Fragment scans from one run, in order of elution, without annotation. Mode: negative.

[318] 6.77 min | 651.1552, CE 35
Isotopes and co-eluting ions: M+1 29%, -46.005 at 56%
(369.0294) 0.37
(473.2463) 0.08
(541.1019) 0.15
(559.8253) 0.16
(563.4659) 0.23
(576.7410) 0.35
(577.9534) 0.16
(583.7425) 0.24
(589.9126) 0.47
(603.4621) 0.21
(605.2481) 0.09
(607.7807) 1.00
(611.7154) 0.57

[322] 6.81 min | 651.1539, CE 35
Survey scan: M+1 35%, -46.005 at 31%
(516.6082) 0.25
(518.4239) 0.08
(530.7946) 0.04
(544.4333) 0.19
(553.2234) 0.12
(578.0808) 0.19
(604.7976) 0.45
(605.8327) 0.10
(607.4608) 1.00
(622.8148) 0.12
(628.1442) 0.39

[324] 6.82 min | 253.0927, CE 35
(166.9683) 0.03
(207.0224) 1.00
(209.0936) 0.10
(235.0458) 0.03

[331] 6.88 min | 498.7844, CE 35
(190.9916) 0.34
(248.9731) 0.08
(352.9416) 1.00
(355.0433) 0.18
(366.1079) 0.08
(386.9570) 0.09
(397.9009) 0.04
(400.2464) 0.06
(408.7807) 0.17
(421.8779) 0.11
(423.8591) 0.10
(430.6770) 0.05
(452.1706) 0.46
(453.1683) 0.34
(457.4040) 0.03
(469.4464) 0.03
(480.9550) 0.32

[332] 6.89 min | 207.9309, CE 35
(101.9581) 0.04
(117.9857) 0.02
(145.8924) 1.00
(160.9967) 0.04
(162.0703) 0.22
(178.9681) 0.02

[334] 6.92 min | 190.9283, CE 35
(146.9318) 1.00

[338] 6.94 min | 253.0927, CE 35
(207.0415) 1.00
(209.0434) 0.08

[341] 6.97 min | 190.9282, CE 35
(146.8605) 1.00

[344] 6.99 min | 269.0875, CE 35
(121.0445) 0.04
(150.9733) 0.02
(179.1550) 0.05
(181.2206) 0.06
(185.0871) 0.05
(194.7893) 0.03
(198.9799) 0.03
(201.2139) 0.03
(201.9783) 0.04
(223.0398) 1.00
(224.9717) 0.50
(251.0070) 0.17
(254.0408) 0.03

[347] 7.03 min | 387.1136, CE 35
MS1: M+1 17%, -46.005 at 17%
(341.1819) 1.00
(368.8724) 0.03

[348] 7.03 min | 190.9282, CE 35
(146.9039) 1.00

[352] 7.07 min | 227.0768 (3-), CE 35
(181.0178) 1.00
(183.0826) 0.02
(209.0264) 0.02
(211.0293) 0.03

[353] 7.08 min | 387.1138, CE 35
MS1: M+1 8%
(341.0789) 1.00

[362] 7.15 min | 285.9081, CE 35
(239.9451) 1.00
(241.8837) 0.06
(267.9268) 0.03

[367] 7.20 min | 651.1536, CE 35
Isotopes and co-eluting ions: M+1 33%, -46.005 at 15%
(343.0618) 0.16
(562.4220) 0.19
(579.5117) 0.11
(604.7142) 0.90
(606.5779) 0.22
(617.3271) 0.56
(620.2574) 0.33
(628.1326) 1.00
(629.2641) 0.07

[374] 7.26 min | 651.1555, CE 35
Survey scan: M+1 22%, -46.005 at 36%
(353.3785) 0.20
(540.9755) 0.33
(560.8787) 1.00
(563.4799) 0.29
(583.9081) 0.10
(589.6653) 0.30
(613.1757) 0.23
(633.0300) 0.25

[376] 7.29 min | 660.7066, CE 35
(218.7535) 0.07
(234.8244) 0.05
(263.1007) 0.20
(265.0217) 0.12
(352.8781) 1.00
(563.2762) 0.23
(606.5784) 0.26
(614.6391) 0.35
(617.2296) 0.18
(637.1342) 0.25
(638.8589) 0.15

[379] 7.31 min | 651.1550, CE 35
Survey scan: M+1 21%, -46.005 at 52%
(487.5635) 0.54
(505.0350) 0.17
(506.9337) 0.35
(540.6385) 0.34
(577.0438) 0.55
(586.6701) 0.41
(589.8915) 1.00
(593.0683) 0.22
(604.7088) 0.57
(624.2531) 0.17
(630.9761) 0.22
(632.8388) 0.29

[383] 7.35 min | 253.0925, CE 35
(206.9684) 1.00
(209.0301) 0.05
(234.8813) 0.04

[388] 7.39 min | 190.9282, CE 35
(146.8403) 1.00

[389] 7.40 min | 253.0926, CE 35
(181.1478) 0.02
(206.9590) 1.00
(208.9338) 0.07
(235.1770) 0.04

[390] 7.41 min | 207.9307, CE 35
(117.9888) 0.02
(145.9140) 1.00
(161.1665) 0.11
(162.0390) 0.16

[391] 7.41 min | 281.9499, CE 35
(194.1870) 0.04
(209.7706) 0.02
(236.0035) 1.00
(268.0804) 0.02

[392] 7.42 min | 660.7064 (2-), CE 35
(263.0034) 0.45
(264.7183) 0.03
(342.0642) 0.09
(352.9016) 1.00
(546.5160) 0.10
(563.3038) 0.11
(588.8336) 0.15
(605.1349) 0.05
(607.6376) 0.06
(609.1296) 0.10
(613.7523) 0.09
(614.5220) 0.26
(616.7836) 0.45
(632.5575) 0.15
(637.9879) 0.39
(642.1500) 0.11
(643.2579) 0.08
(651.8525) 0.16

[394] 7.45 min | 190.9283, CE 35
(146.8488) 1.00

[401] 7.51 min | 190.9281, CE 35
(146.9678) 1.00

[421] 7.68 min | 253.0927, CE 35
(162.9232) 0.06
(207.0228) 1.00
(208.9662) 0.05

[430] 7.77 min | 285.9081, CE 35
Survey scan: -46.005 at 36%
(239.9285) 1.00
(241.9709) 0.06

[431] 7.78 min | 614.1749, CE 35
(426.2078) 0.68
(435.8290) 0.10
(441.8102) 0.10
(445.4431) 0.23
(451.1582) 0.27
(467.9559) 0.73
(475.4312) 0.42
(525.9714) 0.16
(539.4275) 0.27
(548.8156) 0.48
(561.3204) 0.49
(567.7208) 0.31
(570.1432) 0.17
(587.3051) 1.00
(590.8624) 0.91
(591.8773) 0.27
(599.8256) 0.58
(604.8676) 0.50

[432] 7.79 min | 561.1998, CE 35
(233.0399) 0.15
(326.0687) 0.19
(414.9574) 0.14
(426.9770) 0.72
(488.0233) 0.42
(514.9769) 0.83
(517.3559) 1.00
(535.7680) 0.33
(543.6428) 0.21
(552.4308) 0.37

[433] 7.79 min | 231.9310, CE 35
(187.9535) 1.00

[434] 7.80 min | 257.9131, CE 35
(83.9280) 0.10
(96.8538) 0.11
(128.0598) 0.07
(145.0411) 0.16
(169.1676) 0.06
(186.1072) 0.12
(187.9691) 0.14
(202.0419) 0.06
(210.9133) 0.10
(212.0778) 0.77
(221.9396) 0.06
(231.1645) 0.12
(238.0497) 0.08
(239.9263) 1.00

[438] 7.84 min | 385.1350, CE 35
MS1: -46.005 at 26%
(256.2746) 0.02
(310.9786) 0.02
(339.1415) 1.00
(341.8305) 0.03
(362.2639) 0.03
(366.9241) 0.10

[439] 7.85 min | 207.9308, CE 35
(145.9396) 1.00
(161.0180) 0.03
(162.0973) 0.25

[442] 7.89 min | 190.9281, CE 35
(110.9249) 0.02
(146.8372) 1.00

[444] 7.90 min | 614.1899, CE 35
(315.1459) 0.14
(424.9684) 0.12
(469.7792) 0.17
(471.2307) 0.24
(480.9398) 0.14
(523.8900) 0.14
(524.7795) 0.43
(528.7366) 0.19
(546.6375) 0.29
(550.9371) 0.42
(551.7366) 0.17
(568.9737) 0.12
(569.6378) 0.25
(574.1917) 1.00
(591.8786) 0.68

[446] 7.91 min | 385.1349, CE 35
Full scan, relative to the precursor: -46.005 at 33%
(339.2214) 1.00
(341.0444) 0.03
(366.8082) 0.10

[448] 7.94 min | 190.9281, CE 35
(146.9262) 1.00

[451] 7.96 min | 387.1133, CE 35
(341.1312) 1.00
(369.0817) 0.02

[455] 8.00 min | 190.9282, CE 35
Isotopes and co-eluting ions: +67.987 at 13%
(110.8624) 0.02
(146.9073) 1.00

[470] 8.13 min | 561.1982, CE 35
(269.2108) 0.83
(397.7351) 0.15
(415.8896) 0.55
(433.6604) 0.36
(498.8389) 0.17
(515.6011) 1.00
(516.9449) 0.69
(519.3696) 0.13
(537.3751) 0.95
(539.2972) 0.26
(542.8400) 0.41
(543.8608) 0.31
(552.0198) 0.44

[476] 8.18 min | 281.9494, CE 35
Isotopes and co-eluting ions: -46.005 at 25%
(164.0116) 0.02
(208.9940) 0.02
(236.0294) 1.00
(237.9482) 0.04
(263.8966) 0.03

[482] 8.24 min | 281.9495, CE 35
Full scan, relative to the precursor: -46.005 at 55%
(236.0302) 1.00
(237.9394) 0.05
(263.9101) 0.04

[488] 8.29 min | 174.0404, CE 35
(87.9975) 0.16
(128.0109) 0.68
(129.8306) 0.69
(144.8810) 0.20
(147.0756) 0.10
(155.8630) 1.00
(157.8988) 0.19

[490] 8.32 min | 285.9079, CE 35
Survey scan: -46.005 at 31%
(198.0016) 0.02
(239.9018) 1.00

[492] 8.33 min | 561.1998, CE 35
(268.8287) 0.55
(369.2920) 0.06
(431.1959) 0.12
(471.1858) 0.56
(471.7934) 0.58
(472.6887) 0.11
(486.0392) 1.00
(492.9543) 0.07
(496.1574) 0.58
(498.8513) 0.58
(499.9911) 0.09
(515.1295) 0.73
(517.0494) 0.36
(518.1909) 0.28
(543.3243) 0.37
(545.3475) 0.07

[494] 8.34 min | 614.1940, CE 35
(272.2172) 0.59
(442.1917) 0.78
(523.8549) 0.64
(524.7589) 0.86
(526.7068) 0.52
(539.6100) 1.00
(540.5043) 0.32
(567.6375) 0.50
(569.9031) 0.19
(588.7626) 0.76
(590.9397) 0.72
(597.0270) 0.67
(597.9185) 0.80

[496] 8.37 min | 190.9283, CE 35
(146.8422) 1.00

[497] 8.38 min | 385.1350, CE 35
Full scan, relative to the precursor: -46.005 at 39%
(242.0841) 0.02
(339.2022) 1.00
(340.3225) 0.14
(361.7191) 0.10
(363.3310) 0.04
(366.8518) 0.03
(368.1411) 0.04

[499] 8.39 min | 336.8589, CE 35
(190.9708) 1.00
(207.1816) 0.05
(244.8631) 0.03
(253.2535) 0.05
(262.8123) 0.08
(268.8585) 0.04
(290.9345) 0.14
(292.7860) 0.97
(308.7354) 0.04
(318.6559) 0.08
(320.0397) 0.05

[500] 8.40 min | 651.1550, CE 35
(507.9857) 0.18
(515.1605) 0.15
(560.9177) 0.69
(562.8232) 0.88
(576.8863) 0.54
(579.7895) 0.50
(582.5404) 0.26
(583.5892) 0.13
(588.6447) 0.16
(604.7155) 0.30
(605.3911) 0.66
(606.7492) 0.19
(607.5703) 0.19
(608.8019) 0.13
(629.8613) 0.91
(632.5805) 1.00

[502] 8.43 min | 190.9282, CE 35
(146.8489) 1.00

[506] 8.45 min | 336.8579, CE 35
(146.9929) 0.09
(190.9619) 1.00
(206.8719) 0.03
(249.0264) 0.03
(262.7790) 0.15
(267.0469) 0.03
(274.3152) 0.06
(275.0180) 0.05
(289.9034) 0.04
(290.9594) 0.17
(292.3125) 0.06
(293.0448) 0.76
(318.9510) 0.09

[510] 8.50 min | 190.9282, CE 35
(146.8253) 1.00

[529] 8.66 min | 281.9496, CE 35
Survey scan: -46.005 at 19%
(236.0120) 1.00
(237.9649) 0.03

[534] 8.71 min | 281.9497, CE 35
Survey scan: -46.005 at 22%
(236.0014) 1.00
(238.0459) 0.05
(263.9042) 0.03

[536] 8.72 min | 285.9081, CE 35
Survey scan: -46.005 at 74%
(198.0917) 0.02
(239.9618) 1.00
(242.1496) 0.08
(267.2476) 0.02

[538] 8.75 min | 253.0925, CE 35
(206.9680) 1.00
(209.1078) 0.09

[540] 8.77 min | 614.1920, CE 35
(307.8826) 0.59
(479.7498) 0.35
(524.9686) 0.54
(525.7769) 0.62
(540.6483) 0.19
(546.6800) 1.00
(552.1789) 0.42
(567.5593) 0.36
(570.8991) 0.45
(585.4734) 0.41

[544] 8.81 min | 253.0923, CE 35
(118.8956) 0.02
(206.9266) 1.00
(209.0600) 0.08

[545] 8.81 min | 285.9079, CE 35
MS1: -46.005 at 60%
(209.8482) 0.02
(239.9043) 1.00
(242.0134) 0.06
(267.2881) 0.03

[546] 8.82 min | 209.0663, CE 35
(160.9006) 0.02
(163.1028) 1.00
(163.8801) 0.03
(164.9835) 0.22
(170.7863) 0.04
(180.9432) 0.12
(181.9799) 0.02
(193.9612) 0.03

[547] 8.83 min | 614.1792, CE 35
(305.8575) 0.34
(372.1422) 0.07
(422.1851) 0.08
(469.9046) 0.37
(480.8934) 0.06
(523.8927) 0.16
(547.9101) 0.35
(560.8045) 0.12
(567.7464) 0.06
(569.0119) 0.11
(585.5063) 0.27
(588.9099) 0.24
(591.6329) 1.00
(596.1469) 0.13
(596.9487) 0.07
(604.9588) 0.98

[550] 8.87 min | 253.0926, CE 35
(160.8558) 0.03
(163.1782) 0.03
(164.9574) 0.02
(207.0226) 1.00
(208.9092) 0.07
(238.1423) 0.07

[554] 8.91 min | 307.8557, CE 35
(217.9714) 0.04
(261.0918) 0.03
(262.0476) 0.02
(263.8466) 1.00
(289.8046) 0.03

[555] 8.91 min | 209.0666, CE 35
(146.8945) 0.05
(150.8529) 0.02
(161.0200) 0.04
(162.9971) 1.00
(165.0086) 0.10
(181.1098) 0.28
(191.0174) 0.03

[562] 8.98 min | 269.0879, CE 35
(116.8881) 0.04
(150.1095) 0.04
(151.1604) 0.11
(158.8928) 0.04
(181.1229) 0.05
(185.1135) 0.02
(206.0738) 0.09
(207.0317) 0.06
(223.1319) 1.00
(225.1038) 0.55
(227.0317) 0.10
(238.9742) 0.06
(240.8652) 0.11
(250.8018) 0.23
(253.8255) 0.04

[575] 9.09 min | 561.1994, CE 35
(269.2500) 0.72
(415.0221) 0.14
(419.0370) 0.50
(440.8911) 0.13
(463.0374) 0.18
(471.5040) 0.60
(500.0281) 0.11
(514.6944) 1.00
(530.9139) 0.72
(537.7094) 0.63
(543.0809) 0.53
(543.6949) 0.11

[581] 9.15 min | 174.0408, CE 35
(108.0768) 1.00
(128.0732) 0.63
(129.6484) 0.97
(147.2093) 0.25
(156.1469) 0.76

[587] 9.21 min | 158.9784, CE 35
(114.9803) 1.00
(130.9997) 0.06

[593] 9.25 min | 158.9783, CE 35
(114.8500) 1.00
(130.9497) 0.06

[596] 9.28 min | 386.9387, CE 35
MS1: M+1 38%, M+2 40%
(272.9333) 1.00

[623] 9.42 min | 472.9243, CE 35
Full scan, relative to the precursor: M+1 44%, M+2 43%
(426.9827) 1.00

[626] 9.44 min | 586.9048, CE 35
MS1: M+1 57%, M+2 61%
(427.1770) 0.05
(472.9952) 0.02
(540.8771) 1.00
(543.0303) 0.04
(560.0856) 0.03

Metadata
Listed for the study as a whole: Petroselinum crispum, blank sample
Instrument: LTQ-FT (Thermo Fisher Scientific)
Run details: cultivar: Paramount; treatment: cultivation shelf grown; organism: Petroselinum crispum
Dataset: LC-MS analysis of parsley
